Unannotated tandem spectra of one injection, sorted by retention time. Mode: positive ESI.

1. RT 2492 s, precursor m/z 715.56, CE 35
#M/Z	Int. [%]
698.27	8
697.19	100
696.23	16
682.77	15
679.63	43
672.37	13
668.72	19
642.39	9
617.23	2
608.50	10
607.41	6
595.34	9
581.70	9
517.53	16
503.64	10
495.42	7
479.33	9
459.31	3
431.42	9
397.42	10
265.21	6

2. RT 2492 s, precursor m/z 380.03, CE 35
#M/Z	Int. [%]
312.00	100
311.18	45
310.14	13

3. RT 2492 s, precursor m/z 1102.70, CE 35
#M/Z	Int. [%]
1084.65	29
1083.68	8
1074.41	3
1044.48	28
989.39	3
988.47	4
971.54	5
892.52	12
874.97	7
666.27	100
665.23	83
648.31	27
647.30	23
608.26	13
607.27	8
514.58	4
504.15	4
487.23	5
486.28	17
485.34	18
391.17	4
339.18	7

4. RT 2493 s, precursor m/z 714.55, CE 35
#M/Z	Int. [%]
696.26	100
668.01	3
570.13	3
553.65	12
534.36	23
516.36	4
262.21	3

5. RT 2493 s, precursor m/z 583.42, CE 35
#M/Z	Int. [%]
565.34	14
491.31	100
477.32	4
425.33	12
399.26	8
385.27	6
377.27	5
375.31	3
364.17	3
359.36	3
287.20	3
275.22	3
265.20	2
249.21	2
247.02	4
235.29	4
223.23	2
221.27	12
209.24	6
207.23	4
195.33	3
183.13	2

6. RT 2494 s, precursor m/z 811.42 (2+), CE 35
#M/Z	Int. [%]
1223.59	4
1222.51	8
1221.44	7
1166.48	5
1165.46	15
1164.49	17
1066.53	8
1065.41	8
793.76	6
792.87	4
788.88	5
788.02	17
737.46	18
736.59	100
728.44	4
727.67	7
723.12	14
722.45	9
680.99	13
680.10	68
667.00	5
666.13	24

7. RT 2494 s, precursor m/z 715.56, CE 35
#M/Z	Int. [%]
697.32	100
696.29	11
671.09	9
607.46	19
579.51	5
574.10	13
559.94	19
535.26	31
517.38	8
505.28	7
503.25	11
497.49	5
459.12	9
437.39	18
412.49	18
338.41	8
280.90	9

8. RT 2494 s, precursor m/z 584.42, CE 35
#M/Z	Int. [%]
566.38	16
565.39	29
547.34	5
509.24	5
492.27	48
491.34	100
477.32	7
426.46	5
425.37	13
399.27	9
385.27	7
377.27	10
375.33	5
249.25	6
247.21	6
235.30	6
222.17	5
221.18	21
209.26	7
207.24	6
203.27	5
195.23	5

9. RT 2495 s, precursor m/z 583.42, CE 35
#M/Z	Int. [%]
565.36	13
491.42	100
477.30	4
425.36	12
399.33	8
385.35	5
377.15	5
375.37	2
364.29	3
359.28	2
287.30	2
283.24	2
261.12	3
249.18	2
247.26	3
237.18	2
223.13	3
221.15	13
211.18	2
209.21	4
207.31	3
203.21	2

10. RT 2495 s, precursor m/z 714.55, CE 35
#M/Z	Int. [%]
696.22	100
573.20	5
534.31	25
516.16	10
262.20	2

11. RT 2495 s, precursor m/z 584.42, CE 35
#M/Z	Int. [%]
566.32	14
565.32	26
492.28	39
491.33	100
477.34	7
430.31	4
425.35	13
399.33	7
385.24	6
377.30	9
364.21	4
359.30	4
287.19	4
275.27	5
263.25	4
261.22	4
247.22	5
235.32	4
222.26	4
221.18	20
209.19	6
207.17	6

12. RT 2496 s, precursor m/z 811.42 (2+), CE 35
#M/Z	Int. [%]
1223.54	5
1222.42	11
1221.44	14
1166.53	6
1165.50	22
1164.46	27
1066.45	11
1065.29	10
994.39	5
794.00	7
793.01	7
788.60	15
787.83	8
736.96	86
736.33	72
728.02	7
727.27	5
722.62	29
680.98	19
680.09	100
666.87	7
666.06	31

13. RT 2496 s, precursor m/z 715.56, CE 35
#M/Z	Int. [%]
697.55	100
696.43	16
657.00	20
652.43	7
617.50	33
609.17	14
574.16	10
535.40	46
519.33	5
516.54	9
489.54	14
399.14	6
395.39	9
225.04	30

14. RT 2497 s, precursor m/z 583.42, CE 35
#M/Z	Int. [%]
565.36	11
547.47	3
509.37	2
491.30	100
477.41	5
430.31	2
425.26	12
399.27	7
385.29	5
377.21	3
364.24	3
287.24	3
261.24	3
247.33	2
235.16	3
221.18	13
209.20	5
207.15	3
203.25	3
175.26	2

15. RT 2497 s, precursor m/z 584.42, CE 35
#M/Z	Int. [%]
566.46	10
565.38	25
547.40	4
509.32	4
492.33	14
491.36	100
477.23	7
425.30	11
399.31	7
385.29	6
377.32	8
375.26	4
359.28	3
275.23	4
261.19	3
249.29	4
247.21	5
235.22	4
221.09	19
209.20	6
207.27	4
203.14	4

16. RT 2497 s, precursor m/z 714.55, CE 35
#M/Z	Int. [%]
696.25	100
534.27	18
516.42	5

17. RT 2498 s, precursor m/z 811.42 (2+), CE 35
#M/Z	Int. [%]
1222.47	11
1221.47	16
1166.54	6
1165.49	21
1164.46	27
1066.44	9
1065.40	12
995.48	5
994.45	8
793.54	13
788.96	8
788.09	24
737.02	88
736.29	78
727.82	10
723.48	6
722.61	28
680.98	18
680.07	100
666.89	6
666.08	33
439.06	5

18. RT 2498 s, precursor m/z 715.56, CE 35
#M/Z	Int. [%]
699.34	2
698.32	4
697.32	100
675.68	9
656.31	12
626.46	18
583.20	5
538.43	10
535.56	7
534.84	12
521.89	3
493.10	5
454.23	8
397.62	4
354.67	9
264.80	3
263.29	3

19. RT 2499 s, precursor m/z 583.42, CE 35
#M/Z	Int. [%]
565.37	10
491.28	100
477.40	5
425.25	10
399.30	7
385.28	6
377.26	5
364.36	2
283.25	2
275.26	2
261.23	2
249.24	2
247.28	4
235.17	4
233.31	2
221.18	14
209.30	3
207.12	4
203.27	2
195.23	3
183.27	2
175.07	2

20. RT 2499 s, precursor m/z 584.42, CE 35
#M/Z	Int. [%]
566.31	13
565.36	28
492.37	55
491.31	100
477.30	8
426.30	5
425.28	14
399.31	9
385.19	8
377.28	7
375.33	4
287.16	5
275.28	4
263.27	4
259.13	4
249.22	5
247.19	4
235.13	5
223.26	4
221.21	19
209.19	7
207.27	7

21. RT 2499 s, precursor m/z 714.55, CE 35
#M/Z	Int. [%]
696.41	100
639.98	3
573.44	2
534.29	32
516.36	7
262.33	4

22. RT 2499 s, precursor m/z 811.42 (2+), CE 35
#M/Z	Int. [%]
1222.53	11
1221.51	10
1166.55	5
1165.46	15
1164.45	21
1066.39	8
1065.38	11
994.40	7
794.13	5
793.24	7
788.83	4
788.07	18
737.40	25
736.55	100
728.44	4
727.64	8
723.08	14
722.38	9
681.00	13
680.08	78
666.52	15
665.80	10

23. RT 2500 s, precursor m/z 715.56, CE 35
#M/Z	Int. [%]
697.34	100
679.21	5
669.29	8
653.43	18
617.07	8
585.43	17
574.20	4
571.43	31
560.21	10
556.05	7
554.02	15
539.34	4
535.05	16
533.89	14
527.42	9
517.49	7
489.38	8
221.33	11

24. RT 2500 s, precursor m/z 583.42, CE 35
#M/Z	Int. [%]
565.42	14
547.27	3
491.28	100
477.41	6
425.25	9
399.40	8
385.27	6
377.30	4
285.27	2
283.25	2
265.33	2
261.17	3
249.26	3
247.28	3
235.30	3
233.20	2
223.17	3
221.30	15
209.09	4
203.27	2
195.18	3
175.17	3

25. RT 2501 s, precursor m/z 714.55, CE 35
#M/Z	Int. [%]
696.26	100
534.34	18
516.40	5

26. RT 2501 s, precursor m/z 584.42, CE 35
#M/Z	Int. [%]
566.32	16
565.36	24
547.38	5
492.38	59
491.34	100
477.36	6
426.38	6
425.29	14
399.22	10
385.22	7
377.32	12
375.29	6
273.00	4
261.26	5
247.27	7
235.31	6
223.31	4
222.13	4
221.14	21
209.28	8
207.21	8
195.04	5

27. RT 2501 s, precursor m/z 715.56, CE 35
#M/Z	Int. [%]
697.13	100
694.10	29
690.97	20
650.26	7
626.20	12
617.33	12
613.36	11
584.04	8
574.64	11
564.03	37
535.46	23
489.46	9

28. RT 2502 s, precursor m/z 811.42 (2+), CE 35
#M/Z	Int. [%]
1222.53	12
1221.45	8
1166.59	6
1165.52	19
1164.50	20
1066.46	8
1065.34	8
995.43	3
994.46	4
793.63	9
788.88	6
788.08	15
737.43	21
736.59	100
727.60	5
723.53	5
722.66	21
680.51	61
679.72	30
666.41	21
665.75	8
308.33	3

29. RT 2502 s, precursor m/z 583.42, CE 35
#M/Z	Int. [%]
565.40	11
547.42	3
491.32	100
477.48	6
425.37	13
399.36	9
390.34	2
385.17	4
377.32	3
375.42	2
364.19	3
263.22	2
261.28	3
249.23	3
247.27	4
235.23	3
223.20	3
221.27	17
209.24	5
207.30	4
203.19	3
193.21	2

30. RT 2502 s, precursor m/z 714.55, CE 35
#M/Z	Int. [%]
696.34	100
679.30	2
558.60	2
534.23	20
516.50	11

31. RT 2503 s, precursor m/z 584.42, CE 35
#M/Z	Int. [%]
566.37	16
565.37	31
492.37	68
491.32	100
477.32	9
430.41	6
426.33	9
425.27	14
400.32	5
399.39	9
385.32	7
377.31	10
364.20	5
275.28	5
261.33	7
249.23	5
247.31	5
235.28	7
221.15	24
209.17	8
207.14	6
203.23	5

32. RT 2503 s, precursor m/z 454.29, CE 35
#M/Z	Int. [%]
436.12	4
313.25	100

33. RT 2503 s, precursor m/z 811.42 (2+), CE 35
#M/Z	Int. [%]
1223.61	4
1222.51	9
1221.52	7
1166.56	4
1165.50	13
1164.51	17
1066.47	6
1065.40	7
994.37	5
794.04	5
793.13	6
788.89	5
788.07	14
737.48	18
736.59	100
727.72	3
722.75	15
680.96	10
680.09	58
666.48	14
665.78	9
308.12	3

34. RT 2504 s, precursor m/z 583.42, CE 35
#M/Z	Int. [%]
565.45	14
547.48	2
509.32	2
491.34	100
477.28	4
425.29	11
399.25	7
385.37	6
377.22	4
375.30	4
364.16	3
273.34	2
261.22	3
259.23	2
247.34	2
235.23	3
221.19	12
209.19	3
207.06	4
201.25	2
195.23	2
183.14	3

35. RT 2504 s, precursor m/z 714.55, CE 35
#M/Z	Int. [%]
696.35	100
655.51	2
653.41	2
551.34	2
534.22	9
516.46	7

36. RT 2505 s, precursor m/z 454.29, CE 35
#M/Z	Int. [%]
436.04	4
313.23	100

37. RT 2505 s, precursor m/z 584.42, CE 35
#M/Z	Int. [%]
566.42	21
565.40	29
547.32	5
509.32	5
492.43	72
491.33	100
478.32	5
477.33	8
426.34	6
425.24	15
399.25	8
385.31	6
377.32	7
287.33	5
275.26	5
247.19	5
235.26	5
222.27	5
221.28	19
209.20	7
207.20	8
203.05	6

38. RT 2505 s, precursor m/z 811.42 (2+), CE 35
#M/Z	Int. [%]
1222.50	9
1221.50	8
1166.57	5
1165.47	16
1164.43	20
1066.40	6
1065.40	9
994.40	4
793.89	4
793.17	7
788.55	12
787.79	7
737.47	23
736.54	100
727.65	7
723.41	5
722.57	18
680.47	48
679.75	38
666.94	5
666.07	28
308.19	3

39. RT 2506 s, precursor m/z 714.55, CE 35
#M/Z	Int. [%]
696.40	100
611.29	2
534.25	19
516.56	9
262.35	3

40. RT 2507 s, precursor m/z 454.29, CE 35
#M/Z	Int. [%]
436.16	4
313.25	100

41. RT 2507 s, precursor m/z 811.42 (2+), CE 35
#M/Z	Int. [%]
1222.52	8
1221.46	9
1166.53	3
1165.52	15
1164.47	19
1066.49	6
1065.48	9
994.37	5
793.76	4
792.98	5
789.08	4
788.15	17
737.42	14
736.58	100
728.52	3
727.61	6
723.05	13
722.33	7
680.45	50
679.78	37
666.05	24
308.29	3

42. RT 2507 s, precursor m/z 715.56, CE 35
#M/Z	Int. [%]
698.44	15
697.14	100
670.45	9
627.72	9
622.97	6
611.13	5
599.27	13
574.60	4
553.25	32
535.53	14
534.52	9
489.34	21
484.57	6
437.11	14
385.18	5
310.09	3

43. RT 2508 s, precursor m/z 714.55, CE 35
#M/Z	Int. [%]
696.34	100
616.45	3
608.19	3
572.65	2
534.31	20
516.42	12
262.36	3

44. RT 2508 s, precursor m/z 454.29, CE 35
#M/Z	Int. [%]
436.25	3
313.21	100

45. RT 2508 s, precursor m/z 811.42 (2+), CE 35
#M/Z	Int. [%]
1222.49	8
1221.42	10
1166.51	4
1165.48	13
1164.49	20
1066.47	6
1065.44	10
995.41	3
994.37	5
793.95	4
793.15	7
789.00	3
788.10	18
737.43	16
736.56	100
727.67	7
723.46	5
722.61	15
680.90	8
680.04	64
666.47	15
665.77	12

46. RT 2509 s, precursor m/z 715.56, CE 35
#M/Z	Int. [%]
698.58	11
697.59	100
696.98	36
679.52	10
672.33	8
624.78	20
617.52	15
554.33	19
552.61	6
545.46	11
521.19	11
489.08	9
422.83	19
341.37	26
225.21	13

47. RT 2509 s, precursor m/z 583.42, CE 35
#M/Z	Int. [%]
565.40	20
547.43	4
509.28	4
491.29	100
477.25	6
425.34	8
399.30	9
385.15	6
377.41	3
375.18	5
359.37	4
357.36	3
285.26	4
275.06	3
247.32	3
235.15	3
233.27	3
221.23	12
209.24	5
207.32	4
195.15	3
165.21	3

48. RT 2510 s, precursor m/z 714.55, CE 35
#M/Z	Int. [%]
696.34	100
669.98	4
649.07	2
602.74	3
597.08	2
534.44	27
516.45	13
418.29	2
341.27	4

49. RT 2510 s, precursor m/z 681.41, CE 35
#M/Z	Int. [%]
666.89	100
663.98	8
663.12	23
658.86	17
653.06	8
626.42	6
610.64	5
608.10	7
565.33	4
538.93	10
535.22	8
533.42	10
472.48	7
451.36	5
450.34	6
429.23	13
422.28	5
397.17	8
336.31	4
329.19	25
260.27	6
235.33	4

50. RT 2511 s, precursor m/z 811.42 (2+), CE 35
#M/Z	Int. [%]
1223.46	5
1222.54	14
1221.45	12
1166.46	5
1165.46	23
1164.44	20
1066.53	9
1065.44	9
994.37	7
793.38	12
789.07	5
788.30	17
787.67	6
736.94	100
736.24	55
727.58	6
723.60	6
722.63	24
680.87	9
680.06	88
667.02	7
666.07	31

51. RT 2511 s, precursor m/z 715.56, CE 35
#M/Z	Int. [%]
697.41	100
696.25	11
672.05	11
655.33	10
574.50	19
489.38	18
465.82	18
377.24	13
341.53	7
338.21	9
327.30	9
307.19	9
266.32	12

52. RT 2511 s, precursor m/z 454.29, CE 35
#M/Z	Int. [%]
436.12	5
313.36	100

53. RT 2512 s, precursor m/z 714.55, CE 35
#M/Z	Int. [%]
696.42	100
695.21	2
534.17	16
516.54	5
358.42	2
353.31	2
340.26	8

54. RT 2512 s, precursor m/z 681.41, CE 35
#M/Z	Int. [%]
667.33	100
666.44	49
653.32	13
652.37	14
649.28	17
646.14	14
635.32	21
619.34	14
612.42	63
607.17	10
556.76	12
540.22	19
520.31	17
511.35	28
460.26	11
456.49	27
451.51	11
442.46	18
380.53	13
378.97	11
327.43	15
215.05	11

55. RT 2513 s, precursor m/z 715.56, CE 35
#M/Z	Int. [%]
697.26	100
680.05	10
679.36	6
672.43	11
670.90	8
658.87	18
649.23	10
648.57	6
574.26	6
559.42	7
554.43	6
552.80	9
535.33	14
517.12	9
511.19	9
487.37	9
471.51	9
436.92	10
359.19	18
358.38	15
341.29	11

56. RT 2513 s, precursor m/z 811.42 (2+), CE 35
#M/Z	Int. [%]
1222.50	9
1221.46	12
1166.49	5
1165.46	17
1164.44	20
1066.46	6
1065.48	10
994.42	5
794.05	5
792.96	10
788.53	14
787.83	8
737.40	27
736.55	100
728.54	5
727.67	4
723.41	5
722.59	22
680.51	46
679.81	41
667.07	6
666.09	26

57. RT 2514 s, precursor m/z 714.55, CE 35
#M/Z	Int. [%]
696.27	100
553.41	4
551.99	4
534.35	24
526.53	3
516.63	3
358.99	2
262.36	8

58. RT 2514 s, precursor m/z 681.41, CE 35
#M/Z	Int. [%]
667.06	100
664.13	35
663.21	10
658.90	26
638.22	14
631.29	11
624.47	11
621.60	16
608.51	13
594.56	8
567.48	14
521.18	12
493.55	17
481.32	8
424.14	13
397.07	9
394.18	10
391.26	8
390.17	18
385.44	13
359.09	9
338.06	16

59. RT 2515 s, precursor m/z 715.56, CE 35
#M/Z	Int. [%]
698.20	5
697.36	100
696.11	19
684.91	7
646.42	3
595.12	3
535.46	4
516.13	4
502.01	3
380.93	6
352.23	9

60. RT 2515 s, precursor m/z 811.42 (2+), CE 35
#M/Z	Int. [%]
1222.51	12
1221.49	16
1166.49	7
1165.40	23
1164.44	31
1066.51	7
1065.49	13
994.35	7
793.95	4
793.15	14
788.92	5
788.04	19
737.00	95
736.30	78
727.66	11
723.49	4
722.63	27
680.96	17
680.03	100
666.54	24
665.78	19
308.26	6

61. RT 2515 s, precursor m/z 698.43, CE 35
#M/Z	Int. [%]
600.44	4
599.25	3
536.52	2
535.39	24
534.15	4
520.54	3
519.50	19
518.37	21
517.37	100
516.33	22
505.10	4
313.45	4
281.37	2
280.35	2
272.16	3
264.26	8
263.32	50
262.31	63
246.34	4
245.34	3

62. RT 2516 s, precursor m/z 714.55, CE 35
#M/Z	Int. [%]
696.22	100
573.32	2
558.83	3
553.34	4
534.38	15
516.24	10

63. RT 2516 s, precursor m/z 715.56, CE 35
#M/Z	Int. [%]
697.26	100
696.25	3
692.62	5
617.26	9
608.34	8
576.84	2
575.36	9
566.28	5
552.14	4
535.53	19
504.36	16
503.10	9
502.35	6
489.28	9
467.10	9
460.86	10
405.73	5
401.97	7
383.29	8
364.41	7
317.14	3

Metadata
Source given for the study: Spinacia oleracea
Instrument: LTQ-FT (Thermo Fisher Scientific)
Sample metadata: cultivar: Kanaji; treatment: normal film; organism: Spinacia oleracea; tissue: leaf
